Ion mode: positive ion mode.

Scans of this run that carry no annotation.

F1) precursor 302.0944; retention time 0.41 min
80.9479 26 | 143.0314 57 | 149.0186 177 | 176.0658 1000 |
177.0698 34 | 182.0787 108 | 189.0872 25

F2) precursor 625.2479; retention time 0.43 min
186.0802 452 | 204.0909 858 | 218.0766 77 | 228.0913 94 |
230.0699 195 | 246.1013 55 | 248.0802 203 | 272.0802 293 |
286.1687 72 | 297.1841 374 | 315.1951 208 | 317.1747 60 |
332.1019 38 | 341.1740 127 | 343.1555 102 | 361.1653 68 |
385.1646 1000 | 386.1694 67

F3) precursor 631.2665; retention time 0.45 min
62.9821 31 | 174.0867 56 | 176.0658 108 | 218.0766 1000 |
219.0801 36 | 338.1184 315

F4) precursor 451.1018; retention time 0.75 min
85.0873 35 | 243.0430 56 | 258.8431 42 | 259.0768 57 |
261.0543 1000 | 262.0610 53 | 279.0651 467 | 303.0652 424 |
315.0650 165 | 345.0742 44 | 395.6672 46 | 405.1004 65

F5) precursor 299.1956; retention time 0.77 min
56.0168 41 | 84.9595 50 | 156.8574 51 | 165.8843 56 |
204.9325 105 | 208.1575 61 | 209.1656 417 | 222.9447 53 |
227.9967 60 | 276.9514 60 | 299.1965 1000

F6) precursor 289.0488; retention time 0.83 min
56.9652 47 | 84.9597 62 | 90.9769 47 | 105.0700 26 |
132.0808 27 | 174.0223 43 | 192.0330 108 | 206.0489 38 |
215.0499 74 | 217.0649 170 | 227.2006 24 | 233.0597 26 |
235.0759 101 | 237.9084 32 | 243.0436 65 | 261.0544 1000 |
262.0590 50 | 279.0645 363

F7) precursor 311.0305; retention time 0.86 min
82.1095 58 | 120.0810 87 | 130.0642 83 | 162.0551 75 |
179.0813 491 | 182.0803 68 | 208.0053 143 | 232.0981 80 |
264.1219 192 | 265.0476 64 | 283.0373 91 | 288.9265 94 |
288.9687 101 | 292.1180 140 | 300.9340 75 | 311.0308 1000

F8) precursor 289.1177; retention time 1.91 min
84.9597 77 | 85.9596 30 | 90.9765 551 | 97.1003 34 |
177.9203 31 | 192.9104 130 | 211.0863 365 | 220.9066 76 |
220.9350 168 | 227.2001 134 | 231.0757 303 | 237.9085 216 |
238.9171 44 | 248.9009 224 | 255.9211 36 | 266.9098 85 |
271.1067 196 | 289.1180 1000

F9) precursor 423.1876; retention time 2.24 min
57.0743 9 | 95.0578 10 | 98.9586 12 | 132.0769 13 |
170.0553 16 | 176.8496 11 | 183.0877 145 | 258.0837 13 |
258.1070 97 | 377.1808 84 | 423.1873 1000

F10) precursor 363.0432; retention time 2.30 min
84.9597 77 | 180.0442 61 | 198.0548 49 | 208.0393 218 |
226.0495 124 | 271.0867 34 | 317.0354 78 | 335.0478 281 |
353.0591 1000 | 354.0622 64 | 363.0437 515

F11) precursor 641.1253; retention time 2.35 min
120.9353 56 | 208.0399 65 | 323.0529 92 | 335.0495 118 |
353.0596 872 | 363.0432 473 | 371.0701 1000 | 372.0699 93 |
592.5001 70 | 595.1202 127 | 613.1336 252 | 620.9765 69

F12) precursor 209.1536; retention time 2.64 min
84.9598 376 | 85.9633 47 | 86.9557 25 | 93.0700 41 |
102.9703 83 | 109.1011 23 | 120.0808 1000 | 121.0841 361 |
123.0803 41 | 125.9863 45 | 143.9968 149 | 145.0005 57 |
149.0597 67 | 162.0916 90 | 163.0950 55 | 166.0863 235 |
167.0896 74 | 186.9654 44

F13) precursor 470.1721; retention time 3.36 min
58.0425 54 | 77.9254 61 | 86.0965 71 | 133.9349 58 |
191.0488 334 | 192.0561 156 | 367.1100 94 | 383.1038 1000 |
384.1069 80 | 396.1321 73 | 400.3422 79

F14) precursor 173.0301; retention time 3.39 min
86.0964 43 | 99.0032 93 | 107.9505 38 | 122.0192 569 |
125.9608 48 | 130.0394 32 | 130.9663 49 | 132.0035 155 |
148.9770 164 | 149.9409 51 | 150.0142 1000

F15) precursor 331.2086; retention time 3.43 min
105.0335 26 | 149.0598 312 | 308.9001 33 | 331.2086 1000

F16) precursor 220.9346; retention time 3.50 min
56.9653 152 | 90.9767 1000 | 157.0169 79 | 174.9851 77 |
175.0278 907 | 189.1357 21 | 193.0384 500 | 198.0018 42 |
198.0437 21

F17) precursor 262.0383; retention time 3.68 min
56.9652 46 | 90.9767 199 | 119.0491 108 | 193.0170 83 |
211.0278 1000 | 212.0313 24 | 215.0208 58 | 217.0446 91 |
229.0384 563 | 230.0417 24 | 234.0434 25 | 239.0230 31 |
240.0611 188

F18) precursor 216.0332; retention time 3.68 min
56.9653 224 | 66.8805 28 | 69.0700 36 | 121.1005 34 |
157.0260 805 | 211.0276 1000

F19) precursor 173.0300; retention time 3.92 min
72.0811 23 | 86.0965 28 | 99.0032 113 | 122.0191 563 |
125.9610 37 | 130.0396 52 | 130.9663 44 | 132.0036 192 |
148.9770 162 | 149.9405 24 | 150.0142 1000

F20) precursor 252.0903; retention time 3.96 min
56.9653 51 | 138.1096 22 | 203.0953 265 | 210.9498 27 |
221.1061 145 | 229.0745 409 | 235.1348 30 | 247.0851 1000 |
248.0879 29

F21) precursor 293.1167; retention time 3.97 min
135.1169 22 | 153.1274 94 | 168.1021 30 | 203.0960 165 |
221.1072 34 | 229.0745 330 | 236.8185 21 | 247.0851 1000 |
248.0887 32 | 265.0964 77 | 275.1310 28

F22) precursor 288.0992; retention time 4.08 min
84.9597 23 | 85.0287 35 | 90.9766 1000 | 155.1065 21 |
159.0804 30 | 219.0329 101 | 220.9350 213 | 237.9082 71 |
266.0756 23

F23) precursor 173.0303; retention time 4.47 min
72.0811 32 | 86.0965 34 | 99.0033 98 | 122.0192 598 |
125.9612 34 | 130.0391 62 | 130.9665 47 | 132.0035 169 |
148.9770 114 | 149.9401 33 | 150.0142 1000 | 173.0302 23

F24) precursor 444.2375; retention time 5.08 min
58.0656 1000 | 59.0608 239 | 105.0698 133 | 121.0646 39

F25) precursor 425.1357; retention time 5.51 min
63.9588 27 | 79.0248 29 | 80.9482 37 | 90.9766 1000 |
123.8948 37 | 138.8425 31 | 171.0775 36 | 220.9346 624 |
288.9205 347 | 425.1362 438

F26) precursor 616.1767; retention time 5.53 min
59.0496 15 | 307.1156 9 | 388.3325 11 | 489.6766 10 |
498.1498 91 | 549.1306 9 | 557.1632 418 | 558.1661 85 |
616.1768 1000

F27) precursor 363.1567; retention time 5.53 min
80.9480 59 | 90.9766 693 | 124.9522 365 | 131.0857 78 |
142.9630 194 | 158.9638 370 | 159.0417 370 | 164.9203 38 |
227.1046 521 | 277.2543 41 | 291.3514 40 | 300.8872 39 |
363.1570 1000

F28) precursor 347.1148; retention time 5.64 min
76.9495 20 | 80.9481 182 | 90.9767 49 | 124.9522 1000 |
126.9418 24 | 139.9971 30 | 142.9628 934 | 160.9727 46 |
165.9794 31 | 287.0930 578 | 298.1089 25 | 305.1032 207 |
347.1152 121

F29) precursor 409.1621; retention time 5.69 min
55.9564 27 | 58.0637 25 | 66.0770 28 | 80.9480 201 |
90.9767 158 | 391.1486 49 | 409.1628 1000

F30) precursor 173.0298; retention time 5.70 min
86.0965 104 | 99.0032 97 | 122.0192 603 | 125.9609 34 |
130.0392 65 | 130.9665 71 | 131.9302 34 | 132.0035 160 |
146.0715 35 | 148.9771 145 | 149.9405 85 | 150.0142 1000 |
173.0304 20

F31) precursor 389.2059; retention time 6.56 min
62.0142 29 | 62.9493 33 | 62.9821 146 | 63.9210 26 |
82.9527 34 | 90.9767 61 | 163.0755 146 | 217.0979 36 |
250.7701 35 | 271.7591 38 | 279.0956 56 | 371.1964 57 |
389.2052 1000

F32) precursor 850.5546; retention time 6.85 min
50.9273 51 | 86.0965 425 | 146.9817 1000 | 184.0736 453 |
260.1141 92 | 446.8345 78 | 635.3073 91 | 691.8940 78 |
769.1611 86 | 782.5661 111

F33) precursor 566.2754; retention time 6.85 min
90.9768 217 | 105.0700 47 | 140.0680 34 | 154.9408 107 |
158.9640 167 | 172.9523 275 | 190.9630 132 | 197.9839 68 |
210.9678 224 | 226.9513 279 | 228.9787 217 | 421.2028 54 |
459.2199 123 | 477.2289 1000 | 477.2923 61 | 478.2306 61 |
495.2369 62 | 520.2731 449

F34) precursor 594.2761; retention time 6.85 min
85.9522 29 | 124.9378 48 | 167.9794 491 | 184.0736 75 |
185.9920 35 | 465.2355 1000 | 466.2408 133 | 472.9159 38 |
526.2886 745 | 527.2899 60 | 546.1265 40

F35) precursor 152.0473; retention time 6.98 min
58.0656 170 | 59.0734 294 | 87.0042 99 | 88.0043 312 |
88.0231 94 | 89.0019 45 | 97.0095 254 | 98.0074 43 |
100.0142 55 | 100.0239 57 | 105.0035 30 | 111.0204 61 |
115.9641 79 | 128.0191 120 | 129.0204 34 | 133.9748 39 |
138.9801 49 | 152.0473 1000

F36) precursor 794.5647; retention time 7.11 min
86.0965 250 | 95.0856 32 | 124.9998 29 | 146.9820 227 |
184.0735 1000 | 185.0768 47 | 757.1459 25 | 767.1642 24 |
790.7325 24

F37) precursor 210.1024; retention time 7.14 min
63.8841 63 | 80.9480 892 | 84.9598 638 | 85.9633 118 |
86.9558 313 | 86.9641 131 | 87.0443 128 | 102.9704 76 |
143.9970 116 | 145.0005 108 | 145.9926 108 | 146.0028 76 |
151.0392 311 | 192.1016 95 | 210.1039 1000

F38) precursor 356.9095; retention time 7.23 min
90.9766 1000 | 220.9347 676 | 288.9216 231 | 338.3392 24

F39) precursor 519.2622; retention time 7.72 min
56.0096 19 | 57.9610 24 | 104.1068 197 | 120.0648 20 |
142.0316 23 | 146.9818 33 | 220.0150 25 | 251.0478 43 |
297.2625 28 | 363.1715 93 | 364.1773 34 | 373.2109 107 |
432.0069 27 | 459.2487 29 | 475.3140 33 | 476.3172 47 |
519.2607 1000

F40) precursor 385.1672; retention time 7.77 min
131.0002 211 | 140.9841 408 | 143.0000 374 | 155.0000 320 |
157.0160 284 | 167.0002 380 | 169.0160 210 | 170.9952 206 |
174.9902 397 | 183.0317 216 | 185.0109 248 | 186.9902 216 |
189.0056 1000 | 197.0104 239 | 205.0165 239 | 209.0111 213 |
211.0256 389 | 215.0208 134

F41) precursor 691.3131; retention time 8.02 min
68.9494 12 | 164.1519 13 | 181.0260 86 | 184.0733 147 |
185.0769 14 | 283.2648 14 | 517.3102 16 | 691.3140 1000

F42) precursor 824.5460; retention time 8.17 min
86.0964 351 | 87.1000 21 | 124.9995 66 | 146.9818 188 |
162.9553 105 | 184.0733 1000 | 185.0769 57 | 765.4869 20

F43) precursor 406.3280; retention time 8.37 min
57.8940 44 | 119.1158 50 | 157.0330 50 | 184.0732 245 |
261.0053 54 | 269.8932 51 | 338.9015 51 | 355.8432 60 |
360.3242 707 | 406.3288 1000

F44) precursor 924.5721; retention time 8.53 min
57.0704 48 | 73.0851 41 | 86.0966 500 | 91.0544 50 |
98.8974 50 | 146.9817 1000 | 184.0771 40 | 240.0582 51 |
543.9036 62 | 574.1304 57 | 673.5195 113

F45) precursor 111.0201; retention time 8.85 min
87.0041 252 | 88.0043 1000 | 89.0020 142 | 96.0092 38 |
97.0095 801 | 98.0071 136 | 106.0148 58

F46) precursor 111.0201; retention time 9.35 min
70.0653 69 | 73.0990 30 | 88.0042 1000 | 89.0021 56 |
97.0095 872 | 98.0073 73 | 106.0151 43
